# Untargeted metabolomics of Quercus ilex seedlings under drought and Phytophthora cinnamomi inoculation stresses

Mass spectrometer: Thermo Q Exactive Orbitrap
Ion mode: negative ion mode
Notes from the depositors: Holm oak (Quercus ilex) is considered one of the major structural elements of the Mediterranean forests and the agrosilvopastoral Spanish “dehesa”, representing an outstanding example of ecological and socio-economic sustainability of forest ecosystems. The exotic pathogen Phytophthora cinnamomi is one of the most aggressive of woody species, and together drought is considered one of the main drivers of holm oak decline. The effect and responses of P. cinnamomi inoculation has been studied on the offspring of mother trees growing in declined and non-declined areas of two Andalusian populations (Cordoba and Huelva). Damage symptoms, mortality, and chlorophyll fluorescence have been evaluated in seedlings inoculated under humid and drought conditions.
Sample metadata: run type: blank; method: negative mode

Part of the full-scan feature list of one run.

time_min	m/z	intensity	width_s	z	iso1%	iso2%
13.08	502.8585	3.5e5	9	-	-	-
13.08	180.8994	2.5e5	11	-	-	-
13.08	392.8553	2.3e5	14	-	-	-
13.08	148.8995	2.2e5	5	-	-	-
13.08	143.9517	1.8e5	13	-	-	-
13.09	178.9487	8.3e5	32	-	-	-
13.09	524.8484	2.9e5	11	-	-	-
13.09	434.8714	2.8e5	6	-	-	-
13.09	666.7822	2.3e5	10	-	-	-
13.09	304.9134	2.9e6	13	-	-	-
13.09	310.8794	1.1e6	12	-	-	-
13.09	180.9217	7.0e5	15	-	-	-
13.09	210.8837	6.0e5	11	-	-	-
13.09	452.8197	5.7e5	11	-	-	-
13.09	176.9599	5.0e5	15	-	-	-
13.09	400.8565	4.6e5	12	-	-	-
13.09	570.8457	4.0e5	9	-	-	-
13.09	384.8319	4.0e5	10	-	-	-
13.09	394.8524	2.6e5	3	-	-	-
13.09	430.8378	2.6e5	10	-	-	-
13.09	592.8362	2.2e5	11	-	-	-
13.09	412.8459	1.7e5	2	-	-	-
13.09	540.8013	1.6e5	6	-	-	-
13.09	386.8388	1.6e5	6	-	-	-
13.09	259.9332	1.5e5	8	-	-	-
13.09	194.8862	1.5e5	4	-	-	-
13.10	372.9007	2.0e6	11	1	8	-
13.10	378.8665	1.2e6	11	-	-	-
13.10	322.8621	7.4e5	14	-	-	-
13.10	324.8680	4.1e5	9	-	-	-
13.10	456.8614	3.7e5	9	-	-	-
13.10	184.9566	3.6e5	36	-	-	-
13.10	207.9673	3.5e5	32	-	-	-
13.10	176.9518	2.8e5	18	-	-	-
13.10	582.7777	2.2e5	12	-	-	-
13.10	227.9305	2.2e5	13	-	-	-
13.10	530.8148	2.2e5	12	-	-	-
13.10	542.7992	1.9e5	8	-	-	-
13.10	644.7984	1.9e5	11	-	-	-
13.10	330.8348	1.7e5	8	-	-	-
13.10	219.0507	1.6e5	4	-	-	-
13.10	118.0296	1.6e5	13	-	-	-
13.10	406.8798	4.8e5	22	-	-	-
13.10	336.8949	4.2e5	9	-	-	-
13.10	470.8710	3.8e5	23	-	-	-
13.10	320.8862	3.8e5	12	-	-	-
13.10	388.8740	3.4e5	13	-	-	-
13.10	462.8276	2.5e5	11	-	-	-
13.10	538.8078	2.4e5	5	-	-	-
13.10	173.9092	2.3e5	46	-	-	-
13.11	148.8997	2.9e5	7	-	-	-
13.11	466.8509	2.3e5	8	-	-	-
13.11	532.7909	1.9e5	6	-	-	-
13.11	356.8848	2.8e5	10	-	-	-
13.11	98.9067	1.9e5	12	-	-	-
13.11	196.9467	1.7e5	8	-	-	-
13.12	188.8935	1.1e6	10	-	-	-
13.12	328.8797	9.4e5	17	-	-	-
13.12	146.9007	7.8e5	9	-	-	-
13.12	179.0139	5.7e5	8	-	-	-
13.12	468.8464	3.5e5	7	-	-	-
13.12	508.8239	3.1e5	9	-	-	-
13.12	442.8208	2.1e5	12	-	-	-
13.12	228.9312	2.0e5	5	-	-	-
13.13	200.9192	1.4e6	12	-	-	-
13.13	190.8906	1.0e6	9	1	11	44
13.13	212.8813	4.0e5	11	-	-	-
13.13	100.9140	2.3e5	11	-	-	-
13.13	572.7787	2.3e5	11	-	-	-
13.13	476.7866	2.2e5	8	-	-	-
13.13	225.8969	1.9e5	10	-	-	-
13.13	246.9597	1.6e5	3	-	-	-
13.13	136.8719	1.8e6	10	1	11	26
13.13	266.9097	1.3e6	12	-	-	-
13.13	268.9066	8.6e5	11	1	19	-
13.13	396.8663	7.0e5	66	-	-	-
13.13	332.8684	5.0e5	12	-	-	-
13.13	408.8499	3.5e5	10	-	-	-
13.13	402.8331	3.5e5	8	-	-	-
13.13	184.8575	2.9e5	7	-	-	-
13.13	276.8713	2.7e5	9	-	-	-
13.13	305.9169	2.4e5	9	-	-	-
13.13	410.8473	2.2e5	11	-	-	-
13.13	316.9047	2.1e5	12	-	-	-
13.13	504.7920	1.8e5	10	-	-	-
13.13	328.8634	1.6e5	8	-	-	-
13.13	414.8164	1.5e5	3	-	-	-
13.14	144.9037	8.5e5	9	-	-	-
13.14	112.4196	6.6e5	3	-	-	-
13.14	420.8389	4.9e5	11	-	-	-
13.14	270.8991	3.4e5	9	-	-	-
13.14	474.8126	2.3e5	7	-	-	-
13.14	110.9850	2.3e5	14	-	-	-
13.14	134.8750	1.6e6	9	-	-	-
13.14	180.8618	1.4e6	10	-	-	-
13.14	258.8778	4.3e5	10	-	-	-
13.14	342.8595	3.8e5	11	-	-	-
13.14	330.8780	3.7e5	9	-	-	-
13.14	534.8379	1.9e5	9	-	-	-
13.15	178.8647	1.2e6	10	-	-	-
13.15	334.8969	1.1e6	14	-	-	-
13.15	527.4458	1.1e6	3	1	53	-
13.15	300.8804	1.0e6	13	-	-	-
13.15	340.8628	6.6e5	10	-	-	-
13.15	138.8687	6.0e5	8	-	-	-
13.15	274.8727	4.8e5	9	-	-	-
13.15	282.8697	2.9e5	11	-	-	-
13.15	344.8587	2.5e5	5	-	-	-
13.15	394.8397	2.5e5	9	-	-	-
13.15	380.8511	2.3e5	8	-	-	-
13.15	482.8075	2.1e5	9	-	-	-
13.15	219.9511	1.9e5	29	-	-	-
13.15	578.7960	1.7e5	3	-	-	-
13.15	198.9224	2.4e6	11	-	-	-
13.15	156.9294	1.1e6	10	-	-	-
13.15	158.9281	7.5e5	11	-	-	-
13.15	182.8590	5.2e5	10	-	-	-
13.15	470.8203	3.7e5	9	-	-	-
13.15	193.9965	2.9e5	7	-	-	-
13.15	260.9804	2.5e5	9	-	-	-
13.15	102.9485	2.4e5	12	-	-	-
13.15	306.8604	2.4e5	6	-	-	-
13.15	348.9128	1.9e5	5	-	-	-
13.16	140.8679	3.7e5	8	-	-	-
13.16	204.9567	3.0e5	6	-	-	-
13.16	392.8342	2.4e5	10	-	-	-
13.16	262.9208	1.7e5	3	-	-	-
13.16	154.9325	1.8e6	10	-	-	-
13.16	264.9338	9.7e5	12	-	-	-
13.16	250.8936	9.6e5	9	-	-	-
13.16	110.9427	8.5e5	10	-	-	-
13.16	318.8810	5.9e5	9	-	-	-
13.16	128.9593	5.3e5	11	-	-	-
13.16	160.8985	3.7e5	9	-	-	-
13.16	114.9384	3.2e5	8	-	-	-
13.16	332.1734	2.7e5	15	-	-	-
13.16	201.9204	2.5e5	9	-	-	-
13.16	102.9109	2.4e5	10	-	-	-
13.17	202.9181	1.2e6	10	-	-	-
13.17	240.9428	1.0e6	13	-	-	-
13.17	146.9383	8.5e5	12	-	-	-
13.17	280.9255	4.2e5	14	-	-	-
13.17	254.8894	3.9e5	9	-	-	-
13.17	304.8618	3.2e5	7	-	-	-
13.17	117.0192	1.6e5	3	-	-	-
13.17	544.7747	1.6e5	2	-	-	-
13.17	386.8174	1.6e5	2	-	-	-
13.17	115.9960	6.7e5	6	-	-	-
13.17	190.9776	3.6e5	5	-	-	-
13.17	270.9702	2.7e5	6	-	-	-
13.17	172.9292	2.3e5	15	-	-	-
13.17	358.8686	2.1e5	27	-	-	-
13.17	370.8520	2.0e5	7	-	-	-
13.17	213.9366	1.7e5	3	-	-	-
13.17	101.9412	1.6e5	6	-	-	-
13.18	252.8906	6.1e5	8	-	-	-
13.18	270.9059	5.3e5	10	-	-	-
13.18	274.9599	1.9e5	5	-	-	-
13.18	190.8969	1.5e5	5	-	-	-
13.18	440.8372	1.5e5	3	-	-	-
13.18	336.8858	1.1e6	6	-	-	-
13.18	113.5557	9.0e5	3	-	-	-
13.18	112.4186	9.0e5	8	-	-	-
13.18	302.8649	7.4e5	7	-	-	-
13.18	398.8562	6.3e5	7	-	-	-
13.18	208.8839	5.5e5	8	-	-	-
13.18	362.8505	3.1e5	9	-	-	-
13.18	242.8994	2.3e5	7	-	-	-
13.18	310.8878	2.3e5	8	-	-	-
13.18	177.9566	2.0e5	16	-	-	-
13.18	269.9077	1.7e5	2	-	-	-
13.19	278.8984	2.5e6	11	-	-	-
13.19	204.8881	1.4e6	9	-	-	-
13.19	346.8857	1.3e6	13	-	-	-
13.19	98.9736	8.0e5	9	-	-	-
13.19	272.8756	7.4e5	9	-	-	-
13.19	180.9307	4.6e5	10	-	-	-
13.19	320.8775	3.8e5	8	-	-	-
13.19	334.8459	3.1e5	9	-	-	-
13.19	450.8284	2.6e5	5	-	-	-
13.19	404.8738	2.6e5	4	-	-	-
13.19	322.8767	2.4e5	7	-	-	-
13.19	309.1736	1.9e5	4	-	-	-
13.19	227.9125	1.7e5	5	-	-	-
13.19	210.9227	1.6e5	4	-	-	-
13.19	332.8968	1.5e5	3	-	-	-
13.19	208.9166	2.1e6	15	-	-	-
13.19	206.8851	7.7e5	8	-	-	-
13.19	119.9074	2.8e5	9	-	-	-
13.19	320.8480	2.3e5	9	-	-	-
13.19	298.1556	2.2e5	3	-	-	-
13.19	264.9092	1.9e5	4	-	-	-
13.19	97.9736	1.8e5	3	-	-	-
13.19	164.8942	1.5e5	4	-	-	-
13.20	330.8687	6.4e5	5	-	-	-
13.20	96.9726	6.1e5	5	-	-	-
13.20	324.8469	3.2e5	3	-	-	-
13.20	115.9960	1.1e6	3	-	-	-
13.20	260.8876	7.0e5	9	-	-	-
13.20	110.9850	2.5e5	3	-	-	-
13.20	101.9806	2.4e5	3	-	-	-
13.20	294.8706	2.4e5	9	-	-	-
13.20	293.1788	2.3e5	4	-	-	-
13.20	230.9199	2.3e5	8	-	-	-
13.20	326.8435	1.5e5	5	-	-	-
13.21	166.9934	3.1e6	6	-	-	-
13.21	311.1680	2.4e6	3	1	16	-
13.21	154.9734	2.2e6	9	-	-	-
13.21	297.1523	1.2e6	4	-	-	-
13.21	266.9183	1.0e6	2	-	-	-
13.21	103.9764	7.0e5	7	-	-	-
13.21	339.1989	6.1e5	4	-	-	-
13.21	204.9701	3.4e5	7	-	-	-
13.21	374.8549	2.5e5	31	-	-	-
13.21	248.0794	2.5e6	3	2	35	-
13.21	396.8901	9.6e5	2	-	-	-
13.21	241.9133	8.3e5	3	-	-	-
13.21	265.1474	7.7e5	4	-	-	-
13.21	194.8593	7.2e5	4	-	-	-
13.21	256.8809	5.7e5	10	-	-	-
13.21	152.9779	4.6e5	7	-	-	-
13.21	269.1211	3.7e5	3	-	-	-
13.21	184.9155	3.0e5	2	-	-	-
13.21	164.9982	2.5e5	9	-	-	-
13.21	201.9321	2.5e5	4	-	-	-
13.21	430.8892	1.7e5	2	-	-	-
13.21	428.8465	1.7e5	4	-	-	-
13.22	324.8679	8.5e5	2	-	-	-
13.22	367.9056	7.9e5	2	-	-	-
13.22	326.8647	7.6e5	2	-	-	-
13.22	308.9206	4.9e5	3	-	-	-
13.22	398.8857	3.6e5	2	-	-	-
13.22	162.8954	2.9e5	6	-	-	-
13.22	262.8467	2.7e5	4	-	-	-
13.22	260.9014	2.6e5	6	-	-	-
13.22	368.8881	2.5e5	2	-	-	-
13.22	113.5514	7.9e5	4	-	-	-
13.22	213.9104	7.3e5	4	-	-	-
13.22	198.8944	5.8e5	5	-	-	-
13.22	236.8869	4.3e5	3	-	-	-
13.22	306.8676	3.8e5	2	-	-	-
13.22	298.9213	3.5e5	5	-	-	-
13.22	163.8970	3.1e5	6	-	-	-
13.22	328.8631	3.1e5	2	-	-	-
13.22	184.9434	2.8e5	5	-	-	-
13.22	240.8773	2.0e5	2	-	-	-
13.23	309.9005	2.8e6	2	-	-	-
13.23	146.9657	2.4e6	6	-	-	-
13.23	191.9459	1.9e6	3	-	-	-
13.23	252.8446	1.0e6	2	-	-	-
13.23	328.9676	7.6e5	2	-	-	-
13.23	514.8918	7.3e5	4	-	-	-
13.23	230.8358	6.8e5	4	-	-	-
13.23	255.0874	5.7e5	2	-	-	-
13.23	353.9264	5.2e5	4	-	-	-
13.23	435.8932	5.0e5	3	-	-	-
13.23	234.9111	4.4e5	3	-	-	-
13.23	268.8696	4.3e5	4	-	-	-
13.23	292.8362	3.1e5	4	-	-	-
13.23	260.8761	2.8e5	10	-	-	-
13.23	200.8898	2.7e5	3	-	-	-
13.24	396.9545	2.7e6	3	-	-	-
13.24	378.9174	2.7e6	3	-	-	-
13.24	176.8258	2.6e6	3	-	-	-
13.24	102.9565	2.5e6	4	-	-	-
13.24	178.9628	2.2e6	3	-	-	-
13.24	262.7683	1.7e6	2	-	-	-
13.24	135.8943	1.5e6	3	-	-	-
13.24	260.7714	1.3e6	2	-	-	-
13.24	269.8762	1.2e6	3	-	-	-
13.24	232.9143	1.2e6	4	-	-	-
13.24	271.8730	1.1e6	2	-	-	-
13.24	264.7658	9.4e5	2	-	-	-
13.24	292.9049	7.8e5	3	-	-	-
13.24	460.9166	7.6e5	1	-	-	-
13.24	232.8842	7.1e5	3	-	-	-
13.24	132.8999	6.3e5	3	-	-	-
13.24	474.9318	6.1e5	3	-	-	-
13.24	214.7827	5.7e5	2	-	-	-
13.24	238.8802	5.6e5	5	-	-	-
13.24	283.8550	4.4e5	3	-	-	-
13.24	187.8605	4.1e5	2	-	-	-
13.24	285.8520	3.9e5	2	-	-	-
13.24	290.9026	3.3e5	4	-	-	-
13.24	205.8392	2.4e6	2	-	-	-
13.24	233.8814	2.3e6	2	-	-	-
13.24	157.8623	1.7e6	2	-	-	-
13.24	154.8684	1.7e6	2	-	-	-
13.24	255.8217	1.7e6	2	-	-	-
13.24	240.9331	1.6e6	3	-	-	-
13.24	166.9239	1.2e6	3	-	-	-
13.24	167.8365	1.2e6	2	-	-	-
13.24	158.9906	1.0e6	4	-	-	-
13.24	154.8982	1.0e6	3	-	-	-
13.24	269.8374	9.7e5	2	-	-	-
13.24	156.8653	9.2e5	2	-	-	-
13.24	259.8155	7.4e5	2	-	-	-
13.24	112.4044	6.9e5	3	-	-	-
13.24	137.8915	6.7e5	2	-	-	-
13.24	230.9043	6.6e5	2	-	-	-
13.24	284.8856	6.1e5	4	-	-	-
13.24	259.9330	5.9e5	3	-	-	-
13.24	300.9017	5.9e5	4	-	-	-
13.24	209.8334	5.6e5	1	-	-	-
13.24	94.9806	5.5e5	2	-	-	-
13.24	198.8878	4.8e5	3	-	-	-
13.24	327.9200	4.5e5	2	-	-	-
13.24	175.8279	4.3e5	2	-	-	-
13.24	333.8380	3.9e5	2	-	-	-
13.24	234.8308	3.8e5	3	-	-	-
13.24	344.8754	3.7e5	3	-	-	-
13.24	94.9901	3.6e5	3	-	-	-
13.25	112.4214	2.6e6	2	-	-	-
13.25	113.5538	2.4e6	5	-	-	-
13.25	174.8391	2.2e6	1	-	-	-
13.25	207.8363	2.1e6	2	-	-	-
13.25	132.9461	2.1e6	2	-	-	-
13.25	244.9401	2.1e6	2	-	-	-
13.25	126.9048	1.6e6	3	-	-	-
13.25	156.9248	1.6e6	3	-	-	-
13.25	175.9809	1.4e6	2	-	-	-
13.25	164.8356	1.4e6	1	-	-	-
13.25	208.9522	1.3e6	2	-	-	-
13.25	222.8294	1.3e6	1	-	-	-
13.25	257.8187	1.3e6	2	-	-	-
13.25	216.8984	1.2e6	4	-	-	-
13.25	126.9527	1.1e6	3	-	-	-
13.25	104.9537	1.1e6	4	-	-	-
13.25	79.9571	1.1e6	2	-	-	-
13.25	224.8265	9.9e5	1	-	-	-
13.25	271.8332	9.6e5	2	-	-	-
13.25	203.7986	8.8e5	1	-	-	-
13.25	108.9964	7.7e5	3	-	-	-
13.25	94.9250	7.2e5	2	-	-	-
13.25	112.4159	6.3e5	5	-	-	-
13.25	156.8951	6.1e5	2	-	-	-
13.25	350.8924	5.9e5	3	-	-	-
13.25	188.8656	5.0e5	3	-	-	-
13.25	311.9046	4.7e5	3	-	-	-
13.25	218.8951	4.7e5	4	-	-	-
13.25	80.9747	4.6e5	3	-	-	-
13.25	302.8985	4.5e5	2	-	-	-
13.25	240.8543	4.5e5	2	-	-	-
13.25	112.4107	3.9e5	4	-	-	-
13.25	213.9150	3.7e5	2	-	-	-
13.25	181.9468	2.0e6	3	-	-	-
13.25	111.9749	1.5e6	2	-	-	-
13.25	119.9464	1.4e6	2	-	-	-
13.25	92.9278	9.1e5	2	-	-	-
13.25	330.9205	9.0e5	3	-	-	-
13.25	123.0119	8.8e5	3	-	-	-
13.25	181.9170	7.4e5	2	-	-	-
13.25	232.8328	6.8e5	3	-	-	-
13.25	95.9520	6.7e5	2	-	-	-
13.25	159.9648	6.5e5	3	-	-	-
13.25	238.8577	6.4e5	2	-	-	-
13.25	172.9408	6.0e5	3	-	-	-
13.25	328.9111	5.5e5	3	-	-	-
13.25	368.9181	5.2e5	2	-	-	-
13.25	243.9171	4.6e5	4	-	-	-
13.25	180.8993	4.5e5	4	-	-	-
13.25	294.8327	4.3e5	5	-	-	-
13.25	249.9043	3.9e5	2	-	-	-
13.25	91.4602	3.3e5	4	-	-	-
13.25	299.9185	2.6e5	10	-	-	-
13.26	347.8921	1.2e6	3	-	-	-
13.26	421.9138	9.6e5	4	-	-	-
13.26	169.8337	9.5e5	2	-	-	-
13.26	410.9341	7.8e5	3	-	-	-
13.26	252.9031	3.5e5	4	-	-	-
13.26	366.9086	3.3e5	3	-	-	-
13.26	394.8903	2.7e5	2	-	-	-
13.26	382.9389	2.3e6	2	-	-	-
13.26	478.9212	1.1e6	2	-	-	-
13.26	425.9086	9.7e5	2	-	-	-
13.26	274.8866	7.0e5	8	-	-	-
13.26	222.9151	6.3e5	6	-	-	-
13.26	112.4257	6.1e5	2	-	-	-
13.26	211.9177	5.8e5	11	-	-	-
13.26	520.9088	4.7e5	4	-	-	-
13.26	314.9517	4.6e5	3	-	-	-
13.26	266.9100	3.9e5	2	-	-	-
13.26	357.9212	3.1e5	2	-	-	-
13.26	301.9052	2.9e5	5	-	-	-
13.26	268.9065	2.7e5	2	-	-	-
13.27	112.4197	2.8e6	4	-	-	-
13.27	113.5555	2.7e6	3	-	-	-
13.27	289.9336	8.2e5	5	-	-	-
13.27	316.8961	5.9e5	4	-	-	-
13.27	200.9191	4.4e5	4	-	-	-
13.27	258.9152	5.4e5	5	-	-	-
13.27	180.9217	4.8e5	3	-	-	-
13.27	156.9294	4.6e5	3	-	-	-
13.27	332.8686	3.0e5	4	-	-	-
13.27	304.9134	3.0e5	2	-	-	-
13.27	186.9387	1.9e5	7	-	-	-
13.28	278.8983	2.1e6	15	-	-	-
13.28	248.9089	1.5e6	4	-	-	-
13.28	118.9264	5.5e5	17	-	-	-
13.28	158.9783	5.4e5	9	-	-	-
